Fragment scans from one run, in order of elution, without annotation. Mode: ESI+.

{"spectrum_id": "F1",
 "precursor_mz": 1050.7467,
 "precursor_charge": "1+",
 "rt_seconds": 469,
 "mzs": [104.1070,124.9999,184.0736,258.1107,339.2897,346.3336,504.3459,511.3892,522.3564,529.3997],
 "intensities": [0.57,0.03,1.00,0.03,0.01,0.02,0.09,0.10,0.50,0.50]}

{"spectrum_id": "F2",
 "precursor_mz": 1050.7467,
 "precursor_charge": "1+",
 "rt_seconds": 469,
 "mzs": [504.3104,511.3532,522.3295,523.3421,528.4749,529.3743,536.3475,543.3564,625.3850,632.4687,991.6326,1032.7098],
 "intensities": [0.14,0.18,1.00,0.03,0.04,0.99,0.07,0.07,0.23,0.25,0.02,0.01]}

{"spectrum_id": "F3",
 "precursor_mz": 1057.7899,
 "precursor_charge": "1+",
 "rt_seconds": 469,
 "mzs": [104.1069,124.9999,184.0735,258.1102,346.3327,511.3891,528.3969,529.3993,530.3970,543.4154],
 "intensities": [0.50,0.02,0.84,0.02,0.02,0.16,0.02,1.00,0.02,0.01]}

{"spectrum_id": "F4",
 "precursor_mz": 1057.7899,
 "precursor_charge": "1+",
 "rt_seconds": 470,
 "mzs": [511.3144,528.4343,529.3281,530.3389,543.3782,631.5212,632.4111,998.6530],
 "intensities": [0.17,0.03,1.00,0.02,0.06,0.01,0.26,0.01]}

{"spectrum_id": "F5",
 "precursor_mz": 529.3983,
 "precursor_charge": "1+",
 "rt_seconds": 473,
 "mzs": [104.1068,105.1101,124.9998,184.0733,185.0769,258.1100,347.3361,512.3921],
 "intensities": [0.42,0.09,0.02,1.00,0.24,0.02,0.03,0.12]}

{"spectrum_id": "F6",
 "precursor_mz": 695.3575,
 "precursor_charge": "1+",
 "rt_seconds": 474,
 "mzs": [397.2777,405.3065,429.2582,482.2166,489.8197,544.3925,590.5839,601.5916,618.4826,634.2595,659.1965,662.4860,677.5016,678.2104],
 "intensities": [0.21,0.31,0.33,0.70,0.28,1.00,0.25,0.37,0.30,0.35,0.24,0.29,0.67,0.35]}

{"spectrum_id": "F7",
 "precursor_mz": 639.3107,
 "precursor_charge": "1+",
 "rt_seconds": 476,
 "mzs": [337.0243,338.0274,339.0277,393.0867,394.0897,395.0912,470.1199,471.1241,525.1805,526.1843,527.1864,582.2460,583.2488,639.3123],
 "intensities": [0.03,0.03,0.02,0.05,0.08,0.07,0.02,0.03,0.02,0.12,0.29,0.21,1.00,0.17]}

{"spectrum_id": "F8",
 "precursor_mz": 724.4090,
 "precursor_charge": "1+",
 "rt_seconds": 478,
 "mzs": [519.3944,581.2756,637.3806,638.4487,639.4691,657.1325,659.3062,663.4672,664.1971,665.5124,666.3845,678.5452,706.5264,707.4406],
 "intensities": [0.15,0.12,0.90,1.00,0.14,0.09,0.11,0.10,0.09,0.19,0.15,0.11,0.48,0.41]}

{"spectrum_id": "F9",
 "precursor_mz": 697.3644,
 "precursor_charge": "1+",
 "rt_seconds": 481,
 "mzs": [445.3473,531.4388,563.1740,594.5133,635.7148,637.2643,638.3434,639.4100,650.4728,659.4174,667.1271,679.5383,680.3712,689.0697],
 "intensities": [0.02,0.03,0.01,0.02,0.02,1.00,0.13,0.04,0.02,0.02,0.02,0.04,0.04,0.01]}

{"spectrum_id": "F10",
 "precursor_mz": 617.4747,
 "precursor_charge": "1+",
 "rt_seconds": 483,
 "mzs": [319.2177,335.2254,336.3622,337.2637,338.2417,339.2678,532.3029,599.4878,600.4724],
 "intensities": [0.02,0.03,0.02,1.00,0.09,0.64,0.08,0.11,0.03]}

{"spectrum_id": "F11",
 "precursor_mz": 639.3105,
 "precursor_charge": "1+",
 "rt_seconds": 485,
 "mzs": [337.0234,338.0269,359.2165,361.2332,393.0867,394.0900,395.0909,470.1199,471.1244,526.1838,527.1863,582.2460,583.2487,639.3118],
 "intensities": [0.03,0.03,0.05,0.02,0.04,0.08,0.06,0.02,0.03,0.13,0.29,0.21,1.00,0.16]}

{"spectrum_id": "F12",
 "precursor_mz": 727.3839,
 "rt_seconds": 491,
 "mzs": [108.9764,141.0460,205.0764,257.3181,338.9120,369.1815,423.1720,484.2203,533.3384,557.2119,613.2694,669.3318,723.6480,727.3870],
 "intensities": [0.02,0.02,0.02,0.02,0.02,0.11,0.02,0.02,0.02,0.05,0.41,1.00,0.02,0.30]}

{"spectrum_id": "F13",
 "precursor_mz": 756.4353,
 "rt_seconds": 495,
 "mzs": [160.9619,184.0722,221.8698,286.1932,340.7365,357.7220,369.1835,415.6703,557.2019,588.3314,613.2687,669.3318,671.3881,756.4393],
 "intensities": [0.04,0.10,0.04,0.04,0.06,0.04,0.11,0.04,0.05,0.04,0.46,1.00,0.13,0.15]}

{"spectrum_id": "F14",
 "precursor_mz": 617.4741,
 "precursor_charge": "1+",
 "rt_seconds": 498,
 "mzs": [335.1962,337.2176,338.2077,339.2289,532.2927,599.4348,600.5270],
 "intensities": [0.04,1.00,0.04,0.43,0.12,0.09,0.02]}

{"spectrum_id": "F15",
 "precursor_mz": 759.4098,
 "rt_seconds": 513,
 "mzs": [164.9207,184.0735,189.0319,241.0627,245.0941,283.2615,284.2647,301.1564,371.1984,401.2089,639.4573,645.2963,661.4395,701.3582],
 "intensities": [0.04,0.14,0.01,0.07,0.09,0.02,0.01,0.03,0.05,1.00,0.03,0.03,0.05,0.41]}

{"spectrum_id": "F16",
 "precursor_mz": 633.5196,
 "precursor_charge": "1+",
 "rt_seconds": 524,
 "mzs": [224.8139,241.0766,335.1902,337.2049,344.9526,351.1839,353.2000,355.2158,371.2109,373.2261,489.2885,548.3594,573.4078,615.4277],
 "intensities": [0.02,0.02,0.10,0.04,0.02,0.05,1.00,0.73,0.03,0.10,0.07,0.04,0.05,0.12]}

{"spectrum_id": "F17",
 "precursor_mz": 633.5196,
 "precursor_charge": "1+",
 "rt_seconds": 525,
 "mzs": [337.1733,351.1437,353.1841,355.1630,491.1108,548.2189,573.4523,574.4954,575.4541,589.4000,591.0460,597.5551,615.4476,616.4591],
 "intensities": [0.08,0.08,1.00,0.94,0.25,0.39,0.50,0.11,0.10,0.08,0.05,0.08,0.57,0.14]}

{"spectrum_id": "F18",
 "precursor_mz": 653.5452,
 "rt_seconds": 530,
 "mzs": [133.0848,184.0538,184.0737,220.9750,300.8242,309.2792,310.2807,317.1237,350.7493,371.1740,373.1883,391.1967,510.1859,529.3877],
 "intensities": [0.08,0.05,0.07,0.06,0.06,0.12,0.11,0.06,0.05,0.14,1.00,0.09,0.05,0.20]}

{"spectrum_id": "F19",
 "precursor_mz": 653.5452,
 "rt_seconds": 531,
 "mzs": [373.1275,397.2795,515.3480,529.3664,545.5469,568.2823,577.3950,593.4632,594.7021,595.4429,597.2816,609.4434,635.4430,636.3625],
 "intensities": [1.00,0.10,0.05,0.19,0.12,0.05,0.10,0.19,0.08,0.21,0.05,0.09,0.33,0.32]}

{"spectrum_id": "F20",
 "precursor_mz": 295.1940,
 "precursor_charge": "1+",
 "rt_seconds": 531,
 "mzs": [123.1513,137.1306,171.1576,194.9865,221.2741,234.9993,236.0947,237.1929,245.2982,249.2187,259.2466,263.1516,277.1779,278.0267],
 "intensities": [0.05,0.04,0.06,0.04,0.07,0.06,0.04,0.06,0.07,0.08,0.09,0.44,1.00,0.06]}

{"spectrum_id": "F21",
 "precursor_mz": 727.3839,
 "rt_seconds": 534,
 "mzs": [253.1010,383.3012,507.1858,561.2485,629.3304,642.4361,658.5270,666.5348,667.4303,669.3069,683.3542,708.5089,709.6240,718.5301],
 "intensities": [0.15,0.16,0.20,0.15,0.16,0.38,0.16,0.39,0.52,1.00,0.21,0.34,0.90,0.21]}

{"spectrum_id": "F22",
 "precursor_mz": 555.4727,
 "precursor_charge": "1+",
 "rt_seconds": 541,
 "mzs": [95.0851,133.0854,247.9426,272.8615,275.1310,310.2446,317.1785,319.1958,333.0303,368.6788,395.7304,404.3480,537.4313,538.3787],
 "intensities": [0.35,0.39,0.28,0.33,0.44,0.26,1.00,0.54,0.29,0.27,0.27,0.28,0.79,1.00]}

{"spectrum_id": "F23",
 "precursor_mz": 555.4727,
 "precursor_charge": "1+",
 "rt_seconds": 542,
 "mzs": [433.4804,435.3128,457.1553,470.1392,479.2519,493.3223,495.2767,497.3543,509.2385,519.4408,527.7516,537.3245,538.3035,546.9019],
 "intensities": [0.06,0.06,0.09,0.11,0.10,0.06,0.13,0.21,0.06,0.23,0.07,1.00,0.60,0.12]}

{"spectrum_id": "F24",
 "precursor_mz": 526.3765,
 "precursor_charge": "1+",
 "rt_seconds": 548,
 "mzs": [183.9786,184.9680,185.9707,506.2847,507.3007,508.2745,509.0084],
 "intensities": [0.27,0.12,0.06,0.04,0.39,1.00,0.01]}

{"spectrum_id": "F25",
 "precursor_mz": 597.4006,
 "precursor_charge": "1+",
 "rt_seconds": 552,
 "mzs": [203.0079,219.0732,219.9207,319.2164,523.5728,524.1983,579.3290,580.2275],
 "intensities": [0.03,1.00,0.01,0.02,0.01,0.04,0.13,0.11]}

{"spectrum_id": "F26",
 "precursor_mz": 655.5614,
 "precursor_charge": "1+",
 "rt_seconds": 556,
 "mzs": [136.0939,170.0360,176.1150,194.0753,204.0943,232.9036,276.7798,328.8331,373.1614,375.1829,467.6534,537.7759,605.3973],
 "intensities": [0.18,0.18,0.19,0.19,0.20,0.20,0.21,0.90,0.42,1.00,0.25,0.24,0.19]}

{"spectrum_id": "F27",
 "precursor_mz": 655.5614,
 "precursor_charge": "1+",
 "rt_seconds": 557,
 "mzs": [373.1752,374.2255,375.1490,377.1612,444.2931,517.4388,524.2775,595.6725,596.5782,597.5969,599.2517,623.5120,637.4658,638.4000],
 "intensities": [0.45,0.22,0.94,0.23,0.85,0.38,0.57,0.22,0.26,0.35,0.26,0.23,0.96,1.00]}

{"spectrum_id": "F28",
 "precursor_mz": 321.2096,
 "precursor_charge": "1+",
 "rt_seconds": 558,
 "mzs": [133.0204,177.0780,193.1678,195.0072,206.9950,209.1753,215.0466,223.1272,237.2154,263.2941,277.1460,279.1808,303.2721,304.2184],
 "intensities": [0.09,0.07,0.06,0.14,0.07,0.10,0.07,0.10,0.07,0.08,0.09,0.11,1.00,0.15]}

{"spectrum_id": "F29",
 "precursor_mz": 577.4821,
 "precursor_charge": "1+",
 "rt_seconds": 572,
 "mzs": [95.0854,97.1011,109.1011,121.1014,123.1169,125.0962,171.1019,279.2322,391.3574,405.3724,523.4500,541.4610,559.4717,577.4781],
 "intensities": [0.21,0.17,0.20,0.11,0.16,0.20,0.15,0.17,0.28,0.11,0.16,0.50,1.00,0.76]}

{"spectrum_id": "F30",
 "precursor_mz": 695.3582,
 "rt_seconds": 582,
 "mzs": [577.2242,597.2720,610.2805,611.2775,635.2006,636.5275,637.4105,647.4025,651.3482,652.1852,665.7969,676.3339,677.2877,678.2790],
 "intensities": [0.16,0.65,0.26,0.18,0.35,0.18,0.68,0.24,0.15,0.22,0.22,0.27,1.00,0.20]}

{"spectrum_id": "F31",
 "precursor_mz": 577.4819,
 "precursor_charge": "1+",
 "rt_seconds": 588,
 "mzs": [95.0854,97.1011,109.1012,121.1012,123.1170,125.0962,135.1171,279.2322,391.3576,405.3728,523.4506,541.4613,559.4717,577.4759],
 "intensities": [0.21,0.17,0.21,0.12,0.13,0.16,0.11,0.20,0.11,0.18,0.18,0.42,1.00,0.57]}

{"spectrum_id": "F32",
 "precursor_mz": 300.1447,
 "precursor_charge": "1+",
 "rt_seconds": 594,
 "mzs": [96.1244,110.0241,147.0536,173.2086,226.1400,239.0895,240.1541,241.0371,244.1431,269.1622,270.1838,282.2458,283.2253,283.9710],
 "intensities": [0.08,0.08,0.08,0.12,0.19,0.10,0.31,0.22,0.36,0.16,0.20,0.53,1.00,0.11]}

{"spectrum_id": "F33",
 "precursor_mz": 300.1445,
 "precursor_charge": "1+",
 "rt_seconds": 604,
 "mzs": [99.0213,123.1117,136.9637,168.1007,184.1362,198.0646,228.1415,236.2448,241.1759,258.8887,265.1848,272.1110,282.1868,283.1092],
 "intensities": [0.06,0.03,0.06,0.07,0.06,0.03,0.07,0.07,0.03,0.04,0.12,0.06,0.62,1.00]}

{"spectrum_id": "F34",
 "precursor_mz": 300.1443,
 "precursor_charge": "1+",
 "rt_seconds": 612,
 "mzs": [97.0626,167.8821,219.0551,229.0027,240.3010,241.1285,245.0992,254.0815,255.3216,258.0073,268.1079,280.9683,282.2910,283.2528],
 "intensities": [0.14,0.24,0.07,0.22,0.12,0.31,0.10,0.07,0.06,0.09,0.23,0.13,0.57,1.00]}

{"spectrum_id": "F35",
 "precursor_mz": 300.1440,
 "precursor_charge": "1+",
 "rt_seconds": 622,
 "mzs": [168.0631,174.0705,182.2096,197.9785,199.0220,226.1965,237.2505,241.0273,257.8344,260.0219,264.1556,265.1264,282.2592,283.1992],
 "intensities": [0.10,0.10,0.11,0.03,0.02,0.05,0.06,0.03,0.08,0.06,0.07,0.03,0.96,1.00]}

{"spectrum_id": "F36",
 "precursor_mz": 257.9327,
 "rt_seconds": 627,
 "mzs": [126.0958,151.1064,155.1873,157.0921,165.1560,170.1617,198.0866,209.2354,214.2661,215.0930,222.9039,230.2349,240.1719,241.0984],
 "intensities": [0.06,0.08,0.13,0.14,0.08,0.18,0.13,0.10,0.09,0.17,0.09,0.12,0.77,1.00]}

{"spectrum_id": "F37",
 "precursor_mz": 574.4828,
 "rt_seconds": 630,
 "mzs": [195.0987,226.9969,293.2094,295.2251,296.2293,302.2196,321.2421,322.2425,346.9506,371.1622,555.3555,555.4349,556.4302,557.4572],
 "intensities": [0.53,0.70,0.59,1.00,0.60,0.43,0.45,0.67,0.36,0.55,0.33,0.79,0.51,0.39]}

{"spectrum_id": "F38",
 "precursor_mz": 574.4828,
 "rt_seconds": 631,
 "mzs": [277.1300,279.1504,295.1248,296.1949,302.2171,487.3563,514.5736,521.3762,538.2897,539.3698,555.3241,556.3888,557.4009,565.5029],
 "intensities": [0.15,0.11,0.04,0.02,0.02,0.02,0.02,0.04,0.02,0.10,0.06,0.11,1.00,0.07]}

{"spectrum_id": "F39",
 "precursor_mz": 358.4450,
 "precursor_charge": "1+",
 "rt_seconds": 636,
 "mzs": [106.9995,130.0360,144.9498,213.2017,246.0853,253.3038,284.2965,300.8624,314.0527,316.0640,330.2917,340.2411,341.2306,344.0481],
 "intensities": [0.06,0.09,0.12,0.10,0.08,0.06,0.12,0.11,0.10,0.10,0.09,1.00,0.46,0.17]}

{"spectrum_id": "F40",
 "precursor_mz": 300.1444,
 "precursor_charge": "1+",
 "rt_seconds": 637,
 "mzs": [137.1633,168.1756,182.9849,198.2443,203.2436,238.1469,240.0997,241.0419,257.2260,258.0229,265.1745,281.2919,282.2618,283.3344],
 "intensities": [0.07,0.13,0.10,0.22,0.08,0.05,0.27,0.12,0.12,0.07,0.07,0.06,1.00,0.55]}

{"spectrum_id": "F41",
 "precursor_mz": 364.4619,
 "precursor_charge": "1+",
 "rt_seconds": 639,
 "mzs": [122.0345,237.2311,254.3163,276.0523,304.1852,305.0716,306.1349,307.1753,308.0298,320.3079,328.0289,346.2111,347.2462,348.0492],
 "intensities": [0.10,0.09,0.09,0.10,0.25,0.13,0.15,0.12,0.10,0.38,0.09,1.00,0.64,0.10]}

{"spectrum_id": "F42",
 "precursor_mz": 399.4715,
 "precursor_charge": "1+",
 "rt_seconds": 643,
 "mzs": [129.0355,199.0079,255.1330,273.2679,296.3234,299.0992,300.1377,301.0751,311.2632,339.2282,353.2972,358.4169,381.2054,382.2489],
 "intensities": [0.04,0.14,0.17,0.06,0.06,1.00,0.03,0.05,0.04,0.04,0.07,0.39,0.16,0.05]}

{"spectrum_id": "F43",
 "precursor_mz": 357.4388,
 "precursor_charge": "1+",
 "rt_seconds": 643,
 "mzs": [356.3511,356.4333,357.1473,357.3088,357.3489,357.3673,357.4395],
 "intensities": [0.01,0.12,0.17,0.01,0.01,0.01,1.00]}

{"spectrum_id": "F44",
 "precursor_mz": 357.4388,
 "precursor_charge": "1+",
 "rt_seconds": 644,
 "mzs": [133.9469,187.0972,209.1298,245.2044,247.3110,265.2629,283.1935,283.8507,297.3546,311.3256,312.3532,323.3205,328.8270,339.2820],
 "intensities": [0.14,0.14,0.11,0.11,0.19,0.66,0.77,0.14,0.14,0.23,0.38,0.13,0.11,1.00]}

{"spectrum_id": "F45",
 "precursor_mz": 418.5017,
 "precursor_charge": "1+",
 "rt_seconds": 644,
 "mzs": [98.9755,357.4399,375.4490,376.4560,377.2187,377.4592,378.4637],
 "intensities": [0.01,0.06,0.02,1.00,0.01,0.39,0.01]}

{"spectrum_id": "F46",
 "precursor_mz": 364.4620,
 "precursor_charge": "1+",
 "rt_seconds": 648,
 "mzs": [110.0662,155.1357,279.2534,281.1502,291.2797,293.1915,301.1693,302.1745,319.2567,320.2815,322.1891,328.2712,346.2991,347.3609],
 "intensities": [0.09,0.08,0.15,0.07,0.07,0.20,0.22,0.10,0.26,0.37,0.16,0.13,0.99,1.00]}

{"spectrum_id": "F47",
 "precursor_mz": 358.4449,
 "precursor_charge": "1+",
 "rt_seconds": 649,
 "mzs": [102.0915,201.0194,252.9692,296.8641],
 "intensities": [0.96,0.53,0.57,1.00]}

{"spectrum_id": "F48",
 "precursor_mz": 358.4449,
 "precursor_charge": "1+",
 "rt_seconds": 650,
 "mzs": [124.0301,165.0632,204.0886,266.3207,283.3238,284.2619,298.3690,299.1833,300.2153,315.3741,316.2859,317.1149,340.3591,341.3163],
 "intensities": [0.14,0.21,0.13,0.22,0.17,0.39,0.17,0.20,0.22,0.16,0.29,0.11,1.00,0.51]}

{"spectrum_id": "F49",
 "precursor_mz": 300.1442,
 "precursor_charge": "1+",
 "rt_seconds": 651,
 "mzs": [107.0465,124.9003,142.1870,148.0623,186.0343,210.1919,213.1158,231.0507,237.2096,244.2982,255.2139,265.2522,282.2142,283.2328],
 "intensities": [0.02,0.11,0.11,0.07,0.03,0.02,0.06,0.17,0.12,0.17,0.05,0.13,0.88,1.00]}

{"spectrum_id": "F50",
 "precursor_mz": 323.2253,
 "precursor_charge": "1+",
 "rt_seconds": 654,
 "mzs": [139.1593,175.1359,179.1582,187.0764,195.1930,253.1322,262.3049,263.2359,265.1620,277.3323,287.1566,291.3120,305.2820,306.2870],
 "intensities": [0.08,0.06,0.05,0.06,0.05,0.06,0.14,0.24,0.13,0.07,0.12,0.08,1.00,0.16]}

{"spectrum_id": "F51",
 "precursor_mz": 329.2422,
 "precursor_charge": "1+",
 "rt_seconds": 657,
 "mzs": [137.0233,215.0702,216.0737,226.8859,255.1207,268.2635,283.2630,284.2667,312.2987,329.2426],
 "intensities": [0.01,0.01,0.02,0.06,0.01,0.10,0.02,0.01,0.01,1.00]}

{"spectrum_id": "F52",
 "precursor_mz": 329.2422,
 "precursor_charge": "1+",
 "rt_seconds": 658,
 "mzs": [137.0042,183.0086,196.9796,237.1339,251.0204,252.9576,255.0395,268.1711,269.1414,283.1555,284.2384,311.1960,312.2132,329.2419],
 "intensities": [0.05,0.07,0.04,0.08,0.06,0.15,0.15,1.00,0.06,0.10,0.05,0.50,0.20,0.11]}

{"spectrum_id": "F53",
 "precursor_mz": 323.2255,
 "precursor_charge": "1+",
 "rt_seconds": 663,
 "mzs": [111.1435,123.0507,137.0585,163.1103,209.0087,262.2916,263.1990,265.1465,266.1622,277.2393,281.0599,287.1646,305.1700,306.2576],
 "intensities": [0.10,0.14,0.10,0.07,0.13,0.26,0.15,0.10,0.07,0.09,0.09,0.09,1.00,0.16]}

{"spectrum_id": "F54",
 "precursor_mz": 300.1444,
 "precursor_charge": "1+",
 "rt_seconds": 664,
 "mzs": [99.0217,192.0927,199.2295,201.1619,214.9046,222.2257,224.7575,239.1886,242.1529,255.2571,263.9417,282.2601,283.1672,283.8397],
 "intensities": [0.05,0.12,0.14,0.09,0.20,0.16,0.06,0.04,0.24,0.21,0.08,0.86,1.00,0.04]}

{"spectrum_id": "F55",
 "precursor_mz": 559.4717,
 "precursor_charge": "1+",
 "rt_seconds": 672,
 "mzs": [319.1779,375.2187,389.2311,403.3818,417.3045,447.2456,461.3529,475.2708,489.2912,505.3700,523.3954,540.4009,541.3862,542.3961],
 "intensities": [0.07,0.09,0.07,0.10,0.12,0.09,0.07,0.09,0.08,0.08,0.43,0.07,1.00,0.12]}

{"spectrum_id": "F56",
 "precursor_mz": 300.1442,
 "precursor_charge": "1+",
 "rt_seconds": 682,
 "mzs": [130.1449,158.0206,209.1326,240.1473,247.2399,254.2747,255.2191,256.2051,264.0766,265.2676,268.0883,281.2038,282.1755,283.2523],
 "intensities": [0.10,0.09,0.12,0.09,0.09,0.07,0.14,0.07,0.12,0.11,0.07,0.16,0.66,1.00]}

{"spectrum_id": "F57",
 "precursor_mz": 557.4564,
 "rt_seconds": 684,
 "mzs": [303.2929,369.2618,415.3462,437.2246,473.2604,487.5232,503.4337,521.4046,522.3928,538.4895,539.4269,540.4381,549.0226,557.4509],
 "intensities": [0.06,0.08,0.10,0.07,0.06,0.05,0.07,0.45,0.06,0.05,1.00,0.19,0.19,0.71]}

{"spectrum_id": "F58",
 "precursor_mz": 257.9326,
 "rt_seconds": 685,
 "mzs": [113.0329,121.1046,143.0447,173.0799,184.1629,199.1539,211.1668,216.1191,217.0533,223.0201,230.2459,239.2537,240.1270,241.1025],
 "intensities": [0.12,0.10,0.38,0.20,0.16,0.11,0.22,0.26,0.10,0.12,0.26,0.36,1.00,0.65]}

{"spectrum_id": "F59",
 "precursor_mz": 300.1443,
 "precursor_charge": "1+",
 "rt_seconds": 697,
 "mzs": [97.0460,106.1087,164.9752,168.0858,210.2589,212.1837,228.1043,244.1725,245.0758,265.1972,268.1094,271.0817,282.3384,283.2237],
 "intensities": [0.04,0.08,0.06,0.18,0.05,0.05,0.07,0.03,0.06,0.09,0.05,0.07,0.23,1.00]}

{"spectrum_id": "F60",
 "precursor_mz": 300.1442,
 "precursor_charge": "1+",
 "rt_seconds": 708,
 "mzs": [299.3141,300.0599,300.0762,300.1448,300.2165,300.2633,300.2813,300.3134],
 "intensities": [0.23,0.01,0.01,1.00,0.01,0.01,0.01,0.03]}

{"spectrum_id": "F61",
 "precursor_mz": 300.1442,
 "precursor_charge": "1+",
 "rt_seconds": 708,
 "mzs": [107.1391,158.1366,178.0914,199.2026,212.1357,226.1196,233.1592,240.2856,244.1557,258.3085,270.0977,272.1400,282.1539,283.1317],
 "intensities": [0.14,0.05,0.06,0.08,0.09,0.12,0.17,0.13,0.12,0.17,0.06,0.11,0.50,1.00]}

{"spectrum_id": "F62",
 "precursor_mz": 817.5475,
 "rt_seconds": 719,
 "mzs": [219.1212,538.3553,574.7326,576.2027,631.0900,632.2562,688.3207,799.6533,800.6448],
 "intensities": [0.10,0.01,0.02,1.00,0.05,0.83,0.12,0.01,0.06]}

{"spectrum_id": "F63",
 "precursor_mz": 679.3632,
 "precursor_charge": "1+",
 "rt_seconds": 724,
 "mzs": [549.3309,593.6219,594.4666,595.1448,616.2285,617.3633,619.5010,620.5649,621.3737,635.3763,643.3967,660.4664,661.4737,662.4795],
 "intensities": [0.07,0.13,0.09,0.11,0.14,0.11,0.28,0.24,0.22,0.11,0.09,0.10,1.00,0.61]}

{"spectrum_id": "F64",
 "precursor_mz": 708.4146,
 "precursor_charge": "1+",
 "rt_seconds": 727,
 "mzs": [185.0409,299.2154,406.8929,452.3954,594.1617,601.6774,621.2590,622.2934,623.2557,645.0669,648.8120,689.5627,690.4869,691.4925],
 "intensities": [0.03,0.03,0.02,0.01,0.02,0.02,1.00,0.21,0.14,0.02,0.07,0.03,0.06,0.04]}

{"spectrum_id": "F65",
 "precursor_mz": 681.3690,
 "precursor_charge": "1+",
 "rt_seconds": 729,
 "mzs": [262.1987,263.2999,499.8566,500.4594,518.3600,519.4229,597.9543,621.4438,622.3038,628.7963,645.4937,662.5815,663.3896,664.1968],
 "intensities": [0.10,0.08,0.05,0.13,0.04,0.04,0.04,0.39,1.00,0.04,0.05,0.05,0.07,0.05]}

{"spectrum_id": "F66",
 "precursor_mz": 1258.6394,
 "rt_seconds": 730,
 "mzs": [571.3293,634.8372,638.3861,640.3657,644.3149,698.5756,817.2300,906.5893,1001.5967,1120.6816,1173.0178,1173.8418,1230.6212,1240.6377],
 "intensities": [0.28,0.20,0.31,0.40,0.52,0.56,0.44,0.18,0.38,0.19,1.00,0.91,0.43,0.23]}

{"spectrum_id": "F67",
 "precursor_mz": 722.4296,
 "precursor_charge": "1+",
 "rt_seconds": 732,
 "mzs": [407.3375,621.3336,622.2174,623.3523,637.3854,659.2665,661.4387,676.2767,677.0792,686.6967,687.4054,703.2485,704.4190,705.4631],
 "intensities": [0.08,0.25,0.08,0.06,0.09,0.27,0.10,0.10,0.07,0.07,0.08,0.09,0.16,1.00]}

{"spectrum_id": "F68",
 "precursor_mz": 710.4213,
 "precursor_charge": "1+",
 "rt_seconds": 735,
 "mzs": [479.4222,582.9548,584.2022,621.3436,622.3584,623.3005,625.3288,625.9443,650.2961,652.4152,665.6061,683.2238,691.2894,692.3442],
 "intensities": [0.06,0.06,0.07,0.47,0.45,0.49,1.00,0.08,0.07,0.07,0.07,0.16,0.06,0.20]}

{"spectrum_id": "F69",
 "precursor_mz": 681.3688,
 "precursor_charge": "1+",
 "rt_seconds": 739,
 "mzs": [262.1445,500.4992,501.5177,518.4470,519.4810,596.0601,618.5359,620.7646,621.4458,622.2625,623.1063,663.2593,664.3534,673.0043],
 "intensities": [1.00,0.96,0.35,0.32,0.13,0.22,0.20,0.18,0.52,0.78,0.14,0.60,0.16,0.14]}

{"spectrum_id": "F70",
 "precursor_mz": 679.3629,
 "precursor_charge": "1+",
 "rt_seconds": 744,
 "mzs": [133.0089,291.0602,490.9191,542.5373,594.0060,616.0692,619.4885,621.2172,623.6185,638.9838,645.3121,661.4183,662.4869,663.4328],
 "intensities": [0.09,0.08,0.06,0.11,0.19,0.17,0.34,0.25,0.07,0.12,0.12,0.55,1.00,0.12]}

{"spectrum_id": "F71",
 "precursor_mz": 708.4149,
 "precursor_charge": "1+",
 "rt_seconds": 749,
 "mzs": [358.1090,371.2471,446.8671,611.1633,621.2985,622.1903,623.3315,648.3662,649.4323,663.2972,672.4941,689.7746,690.6868,691.4662],
 "intensities": [0.09,0.12,0.12,0.10,1.00,0.15,0.73,0.28,0.39,0.28,0.14,0.28,0.37,0.44]}

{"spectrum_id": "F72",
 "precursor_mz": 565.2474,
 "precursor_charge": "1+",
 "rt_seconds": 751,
 "mzs": [159.0323,193.0347,215.1608,241.1819,243.1852,271.2299,279.0809,335.1762,453.0859,505.4350,509.1650,546.4832,547.3553,548.3015],
 "intensities": [0.01,0.01,0.04,0.04,0.02,0.11,0.06,0.19,0.08,0.02,1.00,0.03,0.07,0.05]}

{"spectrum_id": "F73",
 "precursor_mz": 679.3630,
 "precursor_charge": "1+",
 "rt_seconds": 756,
 "mzs": [309.2614,416.1808,567.6193,593.3278,594.3998,605.3557,613.0704,619.3934,621.2589,623.5085,644.5858,649.1274,661.3542,662.4370],
 "intensities": [0.12,0.09,0.11,0.08,0.11,0.11,0.17,0.27,0.15,0.09,0.08,0.09,0.64,1.00]}

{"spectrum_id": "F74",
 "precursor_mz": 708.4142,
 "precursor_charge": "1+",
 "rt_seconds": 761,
 "mzs": [610.3828,619.5488,621.3635,622.5445,623.4095,624.3419,645.6733,648.2337,650.3012,663.3206,682.9064,689.5761,690.7277,691.3912],
 "intensities": [0.15,0.14,0.65,0.29,1.00,0.15,0.14,0.27,0.21,0.20,0.16,0.31,0.44,0.58]}

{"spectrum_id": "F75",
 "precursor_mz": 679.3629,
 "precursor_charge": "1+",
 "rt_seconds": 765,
 "mzs": [477.2708,512.3458,591.4252,594.1697,601.5613,619.3969,620.6666,621.4781,623.3865,632.3856,643.2567,644.3895,661.4578,662.5079],
 "intensities": [0.07,0.05,0.05,0.22,0.07,0.31,0.09,0.11,0.07,0.05,0.17,0.11,0.69,1.00]}

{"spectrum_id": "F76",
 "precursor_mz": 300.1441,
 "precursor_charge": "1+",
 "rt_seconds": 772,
 "mzs": [99.0765,115.0732,124.9438,137.0889,151.1560,202.2525,240.1686,245.1454,254.2676,258.1515,263.2708,264.8085,282.2551,283.2245],
 "intensities": [0.11,0.32,0.11,0.14,0.18,0.15,0.10,0.10,0.21,0.19,0.11,0.14,0.81,1.00]}

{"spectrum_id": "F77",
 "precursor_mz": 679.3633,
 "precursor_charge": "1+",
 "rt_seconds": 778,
 "mzs": [291.0428,533.1813,565.1089,593.7352,618.4661,619.3279,620.4278,621.3713,622.2668,623.4522,635.3635,643.4200,661.2520,662.4493],
 "intensities": [0.08,0.06,0.05,0.13,0.07,0.20,0.11,0.25,0.09,0.09,0.11,0.06,0.71,1.00]}

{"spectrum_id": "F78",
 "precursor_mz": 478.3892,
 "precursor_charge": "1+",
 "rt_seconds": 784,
 "mzs": [297.2122,347.3305,349.2503,357.2312,358.1971,391.2719,392.8665,405.2612,418.1571,419.1353,460.2299,461.3399,462.3500,469.2292],
 "intensities": [0.14,0.08,0.18,0.09,0.12,0.22,0.09,0.20,0.19,0.16,1.00,0.54,0.07,0.08]}

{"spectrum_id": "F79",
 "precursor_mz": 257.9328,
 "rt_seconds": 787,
 "mzs": [142.1472,151.9206,163.1312,173.1030,197.2453,198.0846,199.1268,215.0772,217.0903,229.1996,230.1909,239.1921,240.1033,241.1539],
 "intensities": [0.09,0.06,0.08,0.10,0.17,0.17,0.17,0.13,0.22,0.19,0.10,0.10,0.33,1.00]}

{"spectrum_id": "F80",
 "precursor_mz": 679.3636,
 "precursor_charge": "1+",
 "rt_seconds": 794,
 "mzs": [291.2222,503.3208,543.1244,549.2194,593.8049,605.3156,619.3361,620.8704,621.5187,623.2967,635.0941,643.0997,661.3340,662.4263],
 "intensities": [0.07,0.05,0.05,0.05,0.10,0.07,0.42,0.10,0.26,0.11,0.09,0.06,0.81,1.00]}

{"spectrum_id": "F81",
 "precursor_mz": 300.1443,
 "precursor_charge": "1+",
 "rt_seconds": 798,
 "mzs": [112.0260,123.0796,125.0688,167.0250,168.0060,182.0512,214.9504,228.0891,239.2628,240.0442,243.2126,256.1830,282.1430,283.2348],
 "intensities": [0.15,0.08,0.06,0.09,0.12,0.12,0.08,0.11,0.06,0.11,0.09,0.08,0.62,1.00]}

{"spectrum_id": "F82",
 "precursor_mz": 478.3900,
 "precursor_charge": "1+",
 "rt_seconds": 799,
 "mzs": [168.0341,297.3549,347.3416,349.1426,356.9350,391.2452,393.2235,418.1582,419.1262,420.4052,436.4770,443.3580,460.3499,461.3185],
 "intensities": [0.08,0.10,0.13,0.13,0.11,0.23,0.10,0.18,0.26,0.13,0.12,0.10,1.00,0.65]}

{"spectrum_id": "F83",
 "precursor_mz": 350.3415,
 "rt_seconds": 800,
 "mzs": [115.0288,142.9814,144.0078,164.2060,168.1100,171.0011,171.9335,182.1676,196.0770,218.0620,234.2205,294.3193,332.2637,333.1611],
 "intensities": [0.04,0.04,0.02,0.02,0.03,1.00,0.02,0.02,0.02,0.98,0.02,0.02,0.08,0.02]}

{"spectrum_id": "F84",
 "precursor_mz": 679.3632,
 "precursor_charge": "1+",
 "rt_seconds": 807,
 "mzs": [292.2647,309.3055,336.2575,380.4473,542.9080,594.2139,618.4266,619.3787,620.7389,621.5066,623.3630,634.4614,661.4464,662.4222],
 "intensities": [0.07,0.04,0.04,0.04,0.04,0.25,0.06,0.25,0.04,0.19,0.05,0.06,0.65,1.00]}

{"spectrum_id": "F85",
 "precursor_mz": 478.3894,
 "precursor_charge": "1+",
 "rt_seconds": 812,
 "mzs": [167.9292,341.8857,343.1776,391.2103,392.9566,405.2527,414.9330,418.0453,419.1281,420.2703,443.1814,460.2686,461.2404,469.1230],
 "intensities": [0.13,0.07,0.08,0.28,0.11,0.09,0.08,0.25,0.21,0.09,0.07,1.00,0.49,0.08]}

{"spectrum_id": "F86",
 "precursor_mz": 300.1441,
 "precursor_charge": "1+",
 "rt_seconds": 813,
 "mzs": [99.0293,123.0808,144.0531,148.9263,160.9903,198.9590,206.1468,239.9683,254.3163,258.2310,264.9150,272.2273,282.2423,283.0452],
 "intensities": [0.05,0.07,0.14,0.07,0.17,0.13,0.09,0.32,0.20,0.06,0.15,0.16,0.57,1.00]}

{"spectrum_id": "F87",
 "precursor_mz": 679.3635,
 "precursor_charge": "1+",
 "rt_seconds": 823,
 "mzs": [533.4348,543.1881,577.2956,594.1600,605.4136,607.1151,619.3201,621.2527,623.3762,633.0963,643.4207,660.5537,661.4367,662.3779],
 "intensities": [0.05,0.06,0.05,0.14,0.07,0.04,0.18,0.30,0.12,0.06,0.06,0.16,0.62,1.00]}

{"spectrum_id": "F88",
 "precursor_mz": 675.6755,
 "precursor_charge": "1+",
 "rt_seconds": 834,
 "mzs": [97.1009,114.0908,135.1165,184.0734,185.0770,186.0776,278.3285,303.3063,321.3152,338.3419,365.0486,492.8466,539.7517,550.7687],
 "intensities": [0.03,0.03,0.04,1.00,0.33,0.14,0.03,0.07,0.07,0.27,0.03,0.03,0.03,0.03]}

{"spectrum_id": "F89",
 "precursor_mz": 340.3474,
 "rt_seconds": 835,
 "mzs": [111.0247,150.0082,164.1874,171.1788,199.0806,241.2284,255.2767,256.2955,270.2546,303.3104,304.3778,305.3188,322.2925,323.3345],
 "intensities": [0.02,0.02,0.02,0.02,0.04,0.03,0.03,0.03,0.02,0.05,0.13,0.48,0.19,1.00]}

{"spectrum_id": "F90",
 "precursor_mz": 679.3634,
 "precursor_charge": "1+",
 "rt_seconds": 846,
 "mzs": [133.0863,155.9754,172.7857,184.0734,185.0768,186.0776,274.2260,291.2312,292.2379,413.6614,465.5309,496.4676,554.4542,620.4588],
 "intensities": [0.27,0.06,0.06,1.00,0.33,0.26,0.06,0.12,0.11,0.06,0.07,0.24,0.07,0.26]}

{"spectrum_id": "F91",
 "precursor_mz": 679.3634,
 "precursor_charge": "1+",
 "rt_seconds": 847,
 "mzs": [184.0481,185.0270,513.1497,536.2201,544.1792,594.1677,618.2057,619.2798,620.4818,621.3832,623.3739,643.5038,661.3373,662.4326],
 "intensities": [0.24,0.13,0.04,0.06,0.05,0.17,0.06,0.12,0.55,0.14,0.18,0.06,1.00,0.91]}

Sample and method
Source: Homo sapiens
Instrument: LTQ Velos ETD
Study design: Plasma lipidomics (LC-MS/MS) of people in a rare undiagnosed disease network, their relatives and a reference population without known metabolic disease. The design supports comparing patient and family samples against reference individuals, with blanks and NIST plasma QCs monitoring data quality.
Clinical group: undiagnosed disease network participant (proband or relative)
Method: LC-MS/MS lipidomics positive mode
Material: blood plasma
Title: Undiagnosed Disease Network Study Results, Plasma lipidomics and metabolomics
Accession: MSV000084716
